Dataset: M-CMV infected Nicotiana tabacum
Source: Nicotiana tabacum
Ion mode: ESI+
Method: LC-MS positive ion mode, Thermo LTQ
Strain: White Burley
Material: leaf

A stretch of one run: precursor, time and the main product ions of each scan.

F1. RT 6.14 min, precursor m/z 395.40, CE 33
[152.89,100] [264.28,6] [264.98,26]

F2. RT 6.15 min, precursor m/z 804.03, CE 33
[413.36,6] [519.53,100] [520.57,79] [521.57,13] [523.45,44] [524.56,48] [525.50,32] [593.60,8] [594.54,7] [640.78,7] [649.41,5] [758.60,4] [767.81,5] [771.73,8] [785.96,6]

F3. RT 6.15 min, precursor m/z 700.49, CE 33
[357.39,5] [429.42,8] [681.60,5] [682.84,23] [683.48,100]

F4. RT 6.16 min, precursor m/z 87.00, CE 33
[54.97,1] [58.92,1] [68.94,1] [86.83,100]

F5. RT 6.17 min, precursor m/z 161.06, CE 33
[128.85,100]

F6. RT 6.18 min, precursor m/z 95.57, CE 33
[83.03,1] [92.97,1] [95.84,100]

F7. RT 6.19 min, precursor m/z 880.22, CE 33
[287.15,19] [549.71,6] [551.77,6] [563.52,6] [565.60,7] [576.66,6] [577.77,32] [578.74,43] [579.75,100] [580.80,17] [601.67,11] [602.74,12] [603.73,9] [604.79,26] [605.73,42] [606.79,19] [607.73,32] [833.61,6] [843.47,13] [844.65,10] [861.13,13] [861.98,13]

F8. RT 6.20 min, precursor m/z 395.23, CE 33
[152.92,100] [263.99,4] [264.95,27]

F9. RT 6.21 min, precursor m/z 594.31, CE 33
[397.45,100]

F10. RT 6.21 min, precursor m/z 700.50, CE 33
[683.41,100]

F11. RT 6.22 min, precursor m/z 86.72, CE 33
[54.92,1] [69.03,1] [86.82,100]

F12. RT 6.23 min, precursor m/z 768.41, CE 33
[337.36,5] [571.72,25] [589.65,100] [733.46,5]

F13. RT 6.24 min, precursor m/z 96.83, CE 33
[95.80,100] [96.89,58]

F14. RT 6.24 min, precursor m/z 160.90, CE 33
[128.01,7] [128.81,100]

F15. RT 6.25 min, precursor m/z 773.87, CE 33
[493.48,100] [494.52,21] [495.47,53] [496.56,11] [519.49,52] [520.57,12] [521.57,41] [522.61,9]

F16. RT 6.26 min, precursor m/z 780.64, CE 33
[337.50,20] [366.43,20] [479.51,30] [500.61,95] [501.61,47] [502.67,100] [505.99,30] [507.50,51] [509.62,73] [518.06,20] [518.70,21] [520.71,60] [523.32,27] [534.72,26] [535.84,26] [552.03,25] [591.72,32] [597.68,56] [652.76,34] [761.49,37] [762.46,23] [763.57,60]

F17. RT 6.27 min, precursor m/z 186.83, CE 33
[87.80,10] [141.97,5] [151.01,7] [153.84,61] [154.96,75] [158.18,5] [168.15,26] [169.12,100] [170.16,15] [171.78,7] [172.95,5] [187.06,8]

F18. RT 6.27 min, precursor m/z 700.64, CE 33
[429.39,4] [681.67,12] [683.43,100]

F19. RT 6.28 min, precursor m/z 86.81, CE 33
[56.98,1] [68.90,1] [69.96,1] [86.81,100]

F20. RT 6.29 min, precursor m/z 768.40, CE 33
[311.33,9] [335.25,14] [571.67,29] [589.61,100] [733.50,5]

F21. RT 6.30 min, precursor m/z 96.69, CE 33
[95.10,4] [96.85,100]

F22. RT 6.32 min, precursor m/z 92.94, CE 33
[60.79,2] [70.54,1] [73.90,1] [74.71,1] [80.78,4] [92.94,100]

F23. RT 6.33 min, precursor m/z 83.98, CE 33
[83.91,100]

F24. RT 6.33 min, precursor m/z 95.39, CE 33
[93.97,9] [94.95,100]

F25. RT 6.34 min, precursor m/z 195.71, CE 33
[163.09,7] [163.93,100]

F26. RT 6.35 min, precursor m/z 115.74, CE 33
[83.85,100] [115.91,76]

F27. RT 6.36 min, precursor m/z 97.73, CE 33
[96.92,60] [97.92,100]

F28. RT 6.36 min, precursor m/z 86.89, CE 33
[85.88,44] [86.93,100]

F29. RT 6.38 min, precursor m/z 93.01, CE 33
[60.86,1] [84.89,1] [90.93,1] [92.90,100]

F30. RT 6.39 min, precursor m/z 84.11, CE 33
[83.89,100]

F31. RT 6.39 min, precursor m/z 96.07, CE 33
[67.90,1] [95.91,100]

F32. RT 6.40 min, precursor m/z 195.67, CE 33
[163.92,100]

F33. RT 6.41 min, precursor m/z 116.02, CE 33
[83.82,84] [115.92,100]

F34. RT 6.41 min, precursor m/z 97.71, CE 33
[54.96,1] [68.97,1] [97.92,100]

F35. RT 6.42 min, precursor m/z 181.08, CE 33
[132.15,5] [133.03,70] [134.02,100] [135.09,25] [148.04,4] [148.82,29] [162.06,6] [163.02,33] [164.11,4]

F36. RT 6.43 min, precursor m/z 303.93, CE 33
[199.01,24] [271.00,6] [271.94,6] [285.36,5] [286.24,17] [286.91,100]

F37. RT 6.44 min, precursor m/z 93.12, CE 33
[74.90,2] [85.03,1] [92.99,100]

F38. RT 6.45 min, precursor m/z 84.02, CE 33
[83.86,100]

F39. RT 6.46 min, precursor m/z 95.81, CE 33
[94.94,75] [95.92,100]

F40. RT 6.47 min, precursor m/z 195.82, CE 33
[163.79,100] [181.76,5]

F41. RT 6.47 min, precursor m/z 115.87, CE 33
[83.89,100] [115.91,100]

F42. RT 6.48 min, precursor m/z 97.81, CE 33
[54.94,1] [68.96,1] [69.91,1] [97.83,100]

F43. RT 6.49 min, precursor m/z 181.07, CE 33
[133.02,60] [134.00,100] [135.04,22] [148.96,17] [161.97,7] [163.06,33] [164.01,4]

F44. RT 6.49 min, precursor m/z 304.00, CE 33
[199.06,19] [285.99,12] [286.84,100]

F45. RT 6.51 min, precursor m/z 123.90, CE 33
[67.88,14] [94.96,6] [106.11,11] [106.84,87] [124.00,100]

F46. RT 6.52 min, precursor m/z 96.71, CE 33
[67.98,1] [96.84,100]

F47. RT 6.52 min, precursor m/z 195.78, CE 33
[163.89,100] [181.66,5]

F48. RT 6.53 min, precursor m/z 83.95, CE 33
[83.82,100]

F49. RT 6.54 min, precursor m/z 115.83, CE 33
[83.85,97] [115.83,100]

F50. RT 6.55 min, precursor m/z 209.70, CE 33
[134.00,7] [134.93,5] [163.97,7] [176.92,8] [177.78,100] [191.03,4] [192.07,5] [193.08,13] [195.83,4]

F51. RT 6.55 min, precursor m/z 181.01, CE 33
[132.17,4] [133.03,60] [133.99,100] [135.15,22] [148.98,19] [162.00,6] [163.07,36] [164.03,4]

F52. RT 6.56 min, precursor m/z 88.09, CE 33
[86.83,9] [87.89,100]

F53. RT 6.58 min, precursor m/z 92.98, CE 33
[61.26,2] [73.91,3] [74.86,7] [76.13,1] [92.83,100]

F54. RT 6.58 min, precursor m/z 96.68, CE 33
[69.05,1] [96.91,100]

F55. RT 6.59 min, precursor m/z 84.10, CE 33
[83.83,100]

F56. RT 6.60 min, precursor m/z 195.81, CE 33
[163.20,7] [163.81,100] [181.59,5]

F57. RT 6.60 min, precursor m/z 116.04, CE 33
[83.93,100] [115.88,89]

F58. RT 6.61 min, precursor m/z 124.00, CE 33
[67.96,11] [106.74,100] [123.98,78]

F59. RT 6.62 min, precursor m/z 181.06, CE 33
[133.01,61] [133.95,100] [135.03,24] [148.85,26] [162.00,7] [163.00,36] [163.95,5]

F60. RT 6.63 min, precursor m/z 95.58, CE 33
[94.97,79] [95.98,100]

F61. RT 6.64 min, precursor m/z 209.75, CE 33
[134.02,5] [163.87,6] [177.98,100] [193.07,9]

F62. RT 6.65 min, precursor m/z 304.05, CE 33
[199.11,19] [286.24,21] [286.85,100]

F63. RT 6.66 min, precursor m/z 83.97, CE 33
[83.77,100]
